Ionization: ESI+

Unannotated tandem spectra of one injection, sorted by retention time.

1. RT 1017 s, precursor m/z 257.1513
strong (>30%): 84.9602 91.0532 118.9410 120.9832 132.9580 172.9883 177.9532 181.9908 190.9683 190.9803 196.9433 204.9727 221.8799 253.9113

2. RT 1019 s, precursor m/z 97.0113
strong (>30%): 88.0518 88.9489 90.9495 90.9582

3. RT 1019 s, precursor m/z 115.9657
strong (>30%): 72.9361 74.9388 75.9245 76.9454 83.9296 83.9507 93.9477 94.9803 103.9335 104.0195 105.0383 108.9509 110.9638 113.9639

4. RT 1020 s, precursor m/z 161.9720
strong (>30%): 84.9612 102.9462 116.9736 120.0522 120.9633 125.9619 131.9735 132.9629 136.9503 139.9908 148.9675 149.9860 150.9565 155.9762

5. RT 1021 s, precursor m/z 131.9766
strong (>30%): 73.9414 88.1135 90.9028 90.9473 91.0459 97.0925 106.0150 118.0412 121.9709 122.9664
medium (5-30%): 79.0575 111.9367 113.9802 131.9784

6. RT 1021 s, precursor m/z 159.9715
strong (>30%): 113.9628 116.9714 119.9520 131.9729 132.9638 148.9602 148.9793 148.9919 149.9857 156.9892
medium (5-30%): 88.9316 120.9587 133.9777 143.9757

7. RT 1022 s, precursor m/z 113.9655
strong (>30%): 72.9380 76.9335 90.9483 104.9542 107.0054 107.0129
medium (5-30%): 75.9472 96.0110 99.0055 102.9449 106.0117 106.0227 108.0197 112.0177

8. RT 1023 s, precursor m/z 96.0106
strong (>30%): 82.5637 87.0048 90.9466

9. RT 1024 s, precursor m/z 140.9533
strong (>30%): 102.9689 113.9587 116.9725 118.9441 119.9472 131.9762 136.9533 140.9501
medium (5-30%): 83.9304 95.1011 96.0065 98.0057 102.9464 112.0761

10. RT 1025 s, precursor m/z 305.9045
strong (>30%): 226.8932 282.8831
medium (5-30%): 154.0896 197.8779 213.8890 214.9028 215.9062 225.8951 253.8797 254.8902 255.8793 262.9026 277.8981 284.8789

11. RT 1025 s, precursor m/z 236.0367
strong (>30%): 125.0019 158.9725 176.9843
medium (5-30%): 118.9418 133.9891 136.9523 152.9985 162.9709 177.9923 179.0031 193.0288 193.9791 194.9985 226.8966

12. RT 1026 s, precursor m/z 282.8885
strong (>30%): 226.8910 226.9025 236.8821 249.9102 250.9089 254.8970 259.8882 282.8909
medium (5-30%): 161.0604 180.0044 215.9016 224.8870 231.9037 270.9044

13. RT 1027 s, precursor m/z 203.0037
strong (>30%): 84.9606 102.9495 113.9632 131.0016 131.9748 134.9620 148.9875 148.9944 149.9836 149.9911 155.9808 159.9672 177.9803 178.9626

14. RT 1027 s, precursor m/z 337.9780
strong (>30%): 216.8620 226.8955 254.8829 254.8949 272.8579
medium (5-30%): 198.8524 198.9024 215.9043 236.8782 253.8786 280.9140 290.8681 295.8975 295.9133

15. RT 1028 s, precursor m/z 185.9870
strong (>30%): 84.9594 116.9759 117.9588 118.9689 131.9760 132.9668 133.9749 134.9612 135.9730 148.9626 150.9601 152.9730
medium (5-30%): 99.9475 150.9524

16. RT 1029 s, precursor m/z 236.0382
strong (>30%): 176.9862 194.9959
medium (5-30%): 125.0030 135.9478 136.9512 148.9909 153.9596 154.9619 174.9923 177.9841 193.0425 195.0380 196.0059 219.0289

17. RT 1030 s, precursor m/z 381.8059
strong (>30%): 215.9022 226.8928 336.7954 354.8157 381.8040
medium (5-30%): 198.8966 224.8972 232.9062 248.9013 254.8817 293.8940 301.8080 302.8256 315.8371

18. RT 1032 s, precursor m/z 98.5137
strong (>30%): 72.9378 87.0033 90.9471 95.0116 97.0066
medium (5-30%): 85.9727 96.0110

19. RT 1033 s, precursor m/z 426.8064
strong (>30%): 226.8951 301.8102 330.8108 336.8029 354.8192 381.8062 401.8149
medium (5-30%): 302.8206 304.8155 305.8326 336.8279 355.8148 356.8158 404.8134

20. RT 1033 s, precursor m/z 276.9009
strong (>30%): 176.9858 194.9968
medium (5-30%): 132.9973 148.9884 149.0226 153.9559 158.9744 162.9698 177.9884 200.0008 203.0036 221.0132 226.8927 236.0346

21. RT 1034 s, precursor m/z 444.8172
strong (>30%): 224.8950 226.8933 254.8782 276.8951 287.8333 289.8454 308.8185 354.8096 381.8109 401.8118 426.8127
medium (5-30%): 221.9034 299.3504 336.8020

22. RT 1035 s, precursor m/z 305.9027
strong (>30%): 113.0625 213.8903 215.9017 226.8924 253.8790 254.8872 282.8827
medium (5-30%): 197.8873 215.8850 233.9129 273.8890 276.8969 284.8828 298.8676

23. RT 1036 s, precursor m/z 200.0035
strong (>30%): 113.9645 131.9735 148.9836 159.9690 177.9814
medium (5-30%): 72.9386 106.9438 130.9723 132.9597 136.9543 149.9890 151.9648 176.9900 177.9594

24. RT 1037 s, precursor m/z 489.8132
strong (>30%): 330.8116 354.8103 489.8108
medium (5-30%): 216.9217 219.8672 225.8845 287.8296 301.8000 302.8155 354.8397 373.8069 399.8221 403.8917 430.7998

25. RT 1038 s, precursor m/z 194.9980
strong (>30%): 107.0491 135.0450
medium (5-30%): 89.0428 107.0690 119.9525 129.9794 133.0639 136.0463 149.9621 153.9600
weak (<5%): 79.0561 110.9155 132.9686 167.9557

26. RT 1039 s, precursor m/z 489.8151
strong (>30%): 226.8969 489.8122
medium (5-30%): 215.9218 226.8880 281.8857 296.9381 301.8069 330.8095 352.8161 354.8167 386.7885 428.7919 429.7861 487.8048

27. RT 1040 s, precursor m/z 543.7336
strong (>30%): 287.8314 301.8103 308.7972 308.8137 354.8102 356.8530 392.7495 392.7812 411.7926 496.5806 514.2766 515.2525 518.7925 527.7641

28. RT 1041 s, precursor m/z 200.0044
strong (>30%): 114.9865 131.9744 132.9935 136.9528 159.9690 177.9803
medium (5-30%): 90.9464 102.9486 148.9964 157.9736 159.9790 162.9709 176.9893 182.9824

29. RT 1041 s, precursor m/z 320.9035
strong (>30%): 215.9027 226.8940 254.8906
medium (5-30%): 180.8868 197.8928 198.8982 214.8987 224.8993 249.9075 254.9073 256.8921 270.8831 280.9052 298.8773

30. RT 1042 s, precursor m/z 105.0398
strong (>30%): 88.0518 97.9512 102.9495
medium (5-30%): 87.9914

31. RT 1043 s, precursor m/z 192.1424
strong (>30%): 107.0504 133.0621 135.0434
medium (5-30%): 89.0413 103.0614 105.0712 120.9546 125.0016 125.9619 133.0809 135.0615 161.1187 179.0220 192.1435

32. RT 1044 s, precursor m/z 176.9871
strong (>30%): 132.9962 148.9868 149.9920
medium (5-30%): 77.9372 78.9962 90.9772 101.9609 110.9268 116.9742 120.8553 151.0600 153.9809 158.9691 162.9719

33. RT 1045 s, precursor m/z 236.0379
strong (>30%): 176.9858 194.9873 194.9977
medium (5-30%): 100.9694 125.9625 134.9749 148.9907 153.9576 158.9749 162.9686 177.9882 191.0048 193.9887 196.0010

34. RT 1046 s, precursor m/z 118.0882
strong (>30%): 118.0854
medium (5-30%): 86.0635 96.0095 105.0132 108.9589 114.0423
weak (<5%): 88.9316 102.9573

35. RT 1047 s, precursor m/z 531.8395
strong (>30%): 254.8924 312.8751 326.8193 336.8007 354.8115 381.7972 415.8287 489.8029 489.8260
medium (5-30%): 314.8198 328.8163 379.8035 427.8064 490.8152

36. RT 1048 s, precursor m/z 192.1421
strong (>30%): 135.0458
medium (5-30%): 90.0451 93.0698 105.9628 107.0498 108.9125 110.0658 133.0286 133.0639 138.0669 158.9749 161.1051 176.0806 192.1414

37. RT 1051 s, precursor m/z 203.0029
strong (>30%): 90.9466 108.9541 131.9752 132.9707 133.9880 134.0033 134.9610 136.9515 148.9874 149.9872 150.9827 159.9691 163.0403 177.9838

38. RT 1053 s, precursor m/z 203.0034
strong (>30%): 102.9471 118.9438 131.9752 132.9780 132.9951 136.9595 146.9620 148.9773 148.9908 150.9808 159.9695 173.9871 176.9863 177.9893

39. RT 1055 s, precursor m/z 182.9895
strong (>30%): 113.9675 131.9735 148.9790 150.9783
medium (5-30%): 84.9647 90.9451 95.9735 102.9728 107.9513 108.9605 138.9371 140.9454 140.9763 157.9747

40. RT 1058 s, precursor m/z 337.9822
strong (>30%): 198.8975 215.9021 216.9048 224.8843 226.8860 226.9028 230.9052 231.8938 253.8825 254.8872 280.9078 294.9010 295.9239 296.9402

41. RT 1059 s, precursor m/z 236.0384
strong (>30%): 148.9900 176.9849 194.9939 219.0281
medium (5-30%): 125.0034 125.0183 132.9949 135.9472 158.9832 167.0023 179.0012 196.9863 200.0035 215.9041

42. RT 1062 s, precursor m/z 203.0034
strong (>30%): 114.9877 131.9731 132.9942 136.9557 148.9918 159.9666 165.0332 176.9803 176.9883
medium (5-30%): 97.0050 112.9594 141.9595 161.0760 177.9830

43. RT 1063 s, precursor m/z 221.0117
strong (>30%): 125.9602 135.9477 136.9550 153.9593 162.9717 180.9828
medium (5-30%): 90.9488 124.9854 149.9855 154.9642 154.9776 165.0545 176.9837 177.9785

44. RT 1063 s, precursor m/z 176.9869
strong (>30%): 97.0074 132.9936 134.0121 137.0363
medium (5-30%): 102.9480 118.0877 119.0913 125.9516 133.9980 134.9993 136.9557 149.9857 153.9448 169.9495

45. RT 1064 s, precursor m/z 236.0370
strong (>30%): 135.9648 176.9847 194.9951
medium (5-30%): 90.9480 125.0057 136.9528 148.9901 152.9983 153.9556 177.9838 179.0007 180.9796 193.0230 200.0003

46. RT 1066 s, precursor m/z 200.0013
strong (>30%): 131.9742 148.9881 159.9709
medium (5-30%): 84.9580 91.0634 113.9628 113.9754 114.9695 129.9532 130.9761 130.9936 148.9731 150.9810 162.9706

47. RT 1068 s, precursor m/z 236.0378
strong (>30%): 153.9553 176.9848 194.9943
medium (5-30%): 108.9557 125.0033 135.9760 153.9703 160.9704 174.9914 177.9834 193.0216 193.0323 195.9809 197.0111

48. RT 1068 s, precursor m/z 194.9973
strong (>30%): 135.0450
medium (5-30%): 107.0496 108.0754 118.9460 132.9598 133.9873 165.9658 171.9530 188.9190
weak (<5%): 88.9691 107.9465 134.9921 140.9508 150.9283

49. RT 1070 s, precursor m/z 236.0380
strong (>30%): 125.0029 176.9834
medium (5-30%): 89.9632 131.0004 135.9729 147.0057 152.9966 153.9564 154.9684 161.9947 177.9891 193.9950 194.9868 194.9967

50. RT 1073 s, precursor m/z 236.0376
strong (>30%): 176.9860
medium (5-30%): 90.9495 120.9604 125.0010 132.9941 136.9536 148.9896 152.9971 153.9561 153.9690 161.9787 177.9879 194.9977 195.0219

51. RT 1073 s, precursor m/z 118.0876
strong (>30%): 118.0881
medium (5-30%): 89.9391 102.0552 108.0293 113.9639 114.0391
weak (<5%): 85.0779 92.0140 107.0260

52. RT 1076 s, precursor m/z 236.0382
strong (>30%): 176.9851
medium (5-30%): 125.0018 136.9552 148.9919 152.9995 153.9568 158.9755 163.9769 174.9926 175.0198 177.9779 177.9825 193.0294 194.9958

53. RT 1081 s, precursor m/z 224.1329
strong (>30%): 91.0558 93.0674 121.0637 165.0523
medium (5-30%): 79.0507 81.0324 92.0595 103.0548 119.0521 119.0663 120.0579 165.0677 166.0585 171.0148

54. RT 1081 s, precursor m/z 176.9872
strong (>30%): 125.0045 137.0381
medium (5-30%): 114.9433 114.9827 130.9831 132.0136 137.0113 141.0726 149.1283 153.9790 155.0579 167.0166 167.0483 168.9810

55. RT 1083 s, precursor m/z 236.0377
strong (>30%): 176.9855
medium (5-30%): 122.9752 125.0043 130.9786 134.9808 135.9454 158.9744 161.9844 162.9648 177.9815 193.0292 195.0001 199.9968 200.0068

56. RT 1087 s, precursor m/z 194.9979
strong (>30%): 135.0451
medium (5-30%): 79.0548 95.0549 108.0659 110.0675 128.9500 136.9521 136.9736 139.0652 148.9807 152.0098 152.9758 188.9274 193.1634

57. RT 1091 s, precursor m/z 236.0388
strong (>30%): 125.0019 176.9845 193.0306 194.9952
medium (5-30%): 90.9488 132.9873 132.9952 135.9699 136.9540 148.9892 152.9975 166.9979 179.0137 195.0090

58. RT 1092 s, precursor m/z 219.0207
strong (>30%): 132.9944 136.9555 148.9888 159.9700 176.9854 177.9829 194.9966
medium (5-30%): 130.9834 153.9531 154.9653 162.9729 166.9963 180.9800 200.0030

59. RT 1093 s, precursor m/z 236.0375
strong (>30%): 176.9844
medium (5-30%): 102.9449 125.0023 135.9695 136.9550 148.9894 153.9574 154.9646 175.0187 178.1198 193.0299 194.9929 195.0103 195.9949

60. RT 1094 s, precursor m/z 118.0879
strong (>30%): 118.0890
medium (5-30%): 115.0467
weak (<5%): 109.9888

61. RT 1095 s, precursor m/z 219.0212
strong (>30%): 132.9945 136.9522 148.9922 176.9855 194.9952
medium (5-30%): 118.9824 134.9740 135.9474 153.9631 154.9660 159.9710 162.9739 177.0020 177.9809

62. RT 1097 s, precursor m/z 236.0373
strong (>30%): 125.0047 132.9960 148.9890 152.9986 153.9562 175.0159 176.9855 176.9952 193.0275 194.9952 200.0008
medium (5-30%): 135.9757 136.9521 162.9675

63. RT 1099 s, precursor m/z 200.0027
strong (>30%): 106.9928 113.9615 131.9740 132.9939 148.9912
medium (5-30%): 81.0765 118.9427 125.0067 140.9490 146.9769 151.0073 155.1113 176.9816 179.0261

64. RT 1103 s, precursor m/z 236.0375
strong (>30%): 176.9860 194.9909
medium (5-30%): 90.9480 132.9959 136.9539 144.9619 148.0171 159.9801 165.0333 167.0001 179.0019 193.0312 195.0210 201.0050

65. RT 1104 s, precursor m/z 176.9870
strong (>30%): 132.9926 137.0427
medium (5-30%): 72.9386 90.9466 108.9605 114.0538 114.9859 116.9675 125.0084 133.9519 136.9665 149.0087 149.0498 174.9732

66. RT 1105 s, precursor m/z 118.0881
strong (>30%): 118.0864
medium (5-30%): 72.9399 90.9466 102.0583 106.0164 106.0290 114.0456
weak (<5%): 102.0800

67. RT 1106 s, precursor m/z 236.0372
strong (>30%): 125.0026 176.9858
medium (5-30%): 132.9930 135.9720 148.9928 153.9549 158.9717 175.0194 177.0017 177.9877 193.0251 194.9825 194.9919 195.0022

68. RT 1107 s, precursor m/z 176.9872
strong (>30%): 88.9706 97.0646 125.0015 136.9530 137.0357
medium (5-30%): 96.8980 97.0081 97.0171 111.0251 128.0719 132.9916 139.0309 147.0233 153.9638

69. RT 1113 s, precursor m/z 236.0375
strong (>30%): 125.0044 132.9966 136.9560 148.9881 152.9978 153.9565 153.9808 154.9690 176.9792 176.9881 193.0286 194.9951 200.0117
medium (5-30%): 137.0417

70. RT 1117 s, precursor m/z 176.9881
strong (>30%): 125.0033 125.0066 132.9951 137.0391 148.9911
medium (5-30%): 106.9912 128.0719 133.9855 135.9722 136.9557 141.0163 153.9524 165.0382 174.9854

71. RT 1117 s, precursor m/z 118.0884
strong (>30%): 118.0881
medium (5-30%): 96.0080 105.1214 108.0611 109.1475 114.0456

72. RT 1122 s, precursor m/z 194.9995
strong (>30%): 107.0478 135.0417
medium (5-30%): 86.0976 94.0635 95.0489 108.0531 125.0050 136.9485 160.9847 170.0453 176.0786 176.1090 188.9274 190.9845

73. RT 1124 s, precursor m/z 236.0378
strong (>30%): 152.9985 153.9552 176.9852 176.9978 193.0276
medium (5-30%): 108.9589 125.0024 135.9703 136.9538 146.9775 148.9890 165.0303 175.9912 194.9998

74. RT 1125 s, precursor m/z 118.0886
strong (>30%): 118.0883
medium (5-30%): 105.0344 114.0424
weak (<5%): 70.9571

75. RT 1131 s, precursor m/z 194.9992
strong (>30%): 135.0473 153.0534 153.9541
medium (5-30%): 90.9509 107.0529 110.0626 110.0819 124.9862 138.0795 146.9751 155.9705 169.0825 175.1494 193.0507

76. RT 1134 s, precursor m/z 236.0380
strong (>30%): 125.0033 132.9940 148.9917 152.9996 153.9585 176.9872 177.0011 193.0277 194.9923
medium (5-30%): 135.9689 143.0183 175.0174 176.9551 178.9749

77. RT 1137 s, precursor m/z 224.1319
strong (>30%): 91.0535 93.0701 165.0506 165.0591 224.1343
medium (5-30%): 77.0397 92.0536 95.0519 108.9205 121.0649 121.0750 166.0615 170.0413 187.9272

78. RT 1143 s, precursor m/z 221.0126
strong (>30%): 90.0472 135.0463 136.9523 136.9910 153.9561 162.9668 178.1284
medium (5-30%): 84.9622 86.9791 113.9639 117.0735 118.9460 126.9793 135.9597

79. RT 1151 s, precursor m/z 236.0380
strong (>30%): 125.0043 176.9864 193.0314 194.9965
medium (5-30%): 98.0345 101.9671 117.9550 135.9716 152.9984 153.9564 158.9726 176.9545 207.0883 212.9516

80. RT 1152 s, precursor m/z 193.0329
strong (>30%): 135.0450
medium (5-30%): 107.0529 108.0515 114.0734 119.0830 121.0977 121.1483 131.1636 133.0604 142.0835 150.0363 153.1640 168.9252
weak (<5%): 72.9085

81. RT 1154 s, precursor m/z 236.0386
strong (>30%): 125.0067 176.9854 193.0244
medium (5-30%): 91.0546 114.9941 130.0754 135.9472 153.9535 174.0107 174.9876 175.0198 177.9585 178.9994 194.9913

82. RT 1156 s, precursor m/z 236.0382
strong (>30%): 125.0046 176.9843 193.0307 194.9960
medium (5-30%): 132.9962 135.9690 152.9967 153.9524 163.9682 175.0133 175.0169 176.9999 177.9803 194.0047

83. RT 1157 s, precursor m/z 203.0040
strong (>30%): 84.9609 119.9499 136.9546 148.9918 151.9871 161.9670 194.9953
medium (5-30%): 130.9936 132.9598 134.9868 150.9791 155.9609 159.9724 181.0348

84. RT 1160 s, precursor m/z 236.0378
strong (>30%): 125.0015 176.9875
medium (5-30%): 131.0006 132.9960 135.9433 135.9693 148.9900 152.9754 153.0002 153.9570 161.9842 175.0128 193.0310 194.9953

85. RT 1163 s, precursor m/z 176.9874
strong (>30%): 125.0238 137.0411 151.0065
medium (5-30%): 90.9422 106.9927 111.0235 118.9443 125.0065 133.0145 134.9761 136.9611 151.9362 166.9177 176.9897

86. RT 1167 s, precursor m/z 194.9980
strong (>30%): 107.0492 135.0452 138.0688
medium (5-30%): 84.9368 91.0546 125.0033 125.9619 135.0562 135.1167 136.9754 154.9607 167.0522 168.0647 177.1588

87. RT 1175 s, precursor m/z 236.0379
strong (>30%): 125.0034 176.9848 193.0267
medium (5-30%): 135.9721 136.9539 152.9977 153.9505 174.9874 176.0156 193.0464 194.9910 195.0445 200.0006 212.9560

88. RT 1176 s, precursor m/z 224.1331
strong (>30%): 91.0569 93.0691 165.0551 166.0596 224.1329
medium (5-30%): 74.0172 79.0566 94.0752 119.0519 121.0658 138.0507 150.9528 178.1230 220.8762

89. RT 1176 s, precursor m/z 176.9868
strong (>30%): 137.0399
medium (5-30%): 99.9414 100.9679 124.9776 125.0033 125.1454 133.9324 133.9962 135.8419 135.9471 136.9527 153.9562 165.9934 169.0347

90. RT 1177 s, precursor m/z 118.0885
strong (>30%): 118.0867
weak (<5%): 96.8618 105.0163

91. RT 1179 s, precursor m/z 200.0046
strong (>30%): 90.9496 131.9739 132.9927 136.9754 148.9881 157.0256 159.9704 177.9564 177.9809
medium (5-30%): 88.9706 97.0292 146.0042 160.9750 195.0081
